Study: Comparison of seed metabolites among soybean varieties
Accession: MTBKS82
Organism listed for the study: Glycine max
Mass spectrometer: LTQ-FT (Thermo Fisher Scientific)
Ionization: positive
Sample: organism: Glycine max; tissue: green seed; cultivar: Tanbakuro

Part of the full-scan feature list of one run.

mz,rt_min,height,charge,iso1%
391.284,17.96,2.8e3,-,-
389.188,17.96,2.3e3,-,-
389.160,17.96,2.3e3,-,-
389.174,17.96,2.0e3,-,-
249.206,17.96,1.9e3,-,-
1119.780,17.96,1.8e3,-,-
420.157,17.96,8.9e2,-,-
420.179,18.00,5.0e3,-,-
856.324,18.00,5.0e3,-,-
420.162,18.00,1.2e3,-,-
324.207,18.00,8.7e2,-,-
451.140,18.03,4.6e3,-,-
452.097,18.03,2.0e3,-,-
468.158,18.03,1.5e3,-,-
901.324,18.07,1.8e3,-,-
235.185,18.07,1.4e3,-,-
188.017,18.07,1.0e3,-,-
468.135,18.07,9.3e2,-,-
289.066,18.07,7.3e2,-,-
225.560,18.11,5.5e3,2,30
901.187,18.11,5.0e3,1,51
1368.384,18.11,4.9e3,-,-
901.274,18.11,4.1e3,1,47
918.302,18.11,3.1e3,-,-
379.039,18.11,3.0e3,-,-
918.212,18.11,3.0e3,-,-
449.112,18.11,2.5e3,-,-
449.094,18.11,2.2e3,-,-
1352.239,18.11,2.0e3,-,-
226.060,18.11,1.9e3,-,-
225.555,18.11,1.8e3,-,-
449.081,18.11,1.5e3,-,-
225.552,18.11,1.4e3,-,-
235.172,18.11,1.2e3,-,-
376.052,18.11,9.9e2,-,-
469.134,18.15,5.5e3,-,-
1059.397,18.15,2.5e3,-,-
918.327,18.15,2.4e3,1,50
613.176,18.15,2.4e3,-,-
1035.471,18.15,2.3e3,-,-
225.554,18.15,1.8e3,-,-
451.153,18.15,1.7e3,-,-
225.564,18.15,1.5e3,-,-
225.566,18.15,1.4e3,-,-
451.073,18.15,9.8e2,-,-
379.030,18.15,9.7e2,-,-
468.168,18.15,8.9e2,-,-
376.010,18.15,7.3e2,-,-
391.196,18.18,2.5e3,-,-
376.019,18.18,1.5e3,-,-
540.612,18.18,1.4e3,-,-
198.185,18.18,1.1e3,-,-
858.339,18.22,3.0e3,-,-
408.229,18.22,1.0e3,-,-
531.754,18.26,3.3e3,-,-
481.103,18.26,3.1e3,-,-
810.395,18.26,1.7e3,2,59
408.212,18.26,1.1e3,-,-
469.354,18.30,2.0e3,-,-
810.440,18.30,1.6e3,-,-
1139.653,18.35,4.4e3,1,69
810.372,18.35,2.0e3,1,41
376.019,18.35,1.4e3,-,-
1119.776,18.35,9.0e2,-,-
811.920,18.39,1.7e3,-,-
551.351,18.39,1.7e3,-,-
626.280,18.39,8.9e2,-,-
610.260,18.44,8.8e2,-,-
867.163,18.49,3.8e3,1,55
387.208,18.49,2.1e3,-,-
387.212,18.49,1.9e3,-,-
810.326,18.49,8.8e2,-,-
810.962,18.49,7.5e2,-,-
884.240,18.53,4.9e3,-,-
867.245,18.53,2.9e3,-,-
867.113,18.53,2.9e3,1,41
391.284,18.53,2.3e3,-,-
867.139,18.53,2.3e3,-,-
867.271,18.53,2.0e3,-,-
867.296,18.53,1.4e3,-,-
198.185,18.53,9.3e2,-,-
376.053,18.61,8.4e2,-,-
145.541,18.65,5.5e3,-,-
145.539,18.65,1.2e3,-,-
291.073,18.69,3.0e3,-,-
291.098,18.69,2.8e3,-,-
145.543,18.69,2.3e3,-,-
581.142,18.69,1.9e3,-,-
235.176,18.69,1.9e3,-,-
598.217,18.69,1.7e3,-,-
581.189,18.69,1.5e3,-,-
145.539,18.69,1.4e3,-,-
291.063,18.69,1.0e3,-,-
379.044,18.69,9.3e2,-,-
292.093,18.72,3.9e3,-,-
145.544,18.72,3.7e3,-,-
145.543,18.72,3.5e3,-,-
598.168,18.72,2.7e3,-,-
598.206,18.72,2.2e3,-,-
888.304,18.72,2.1e3,-,-
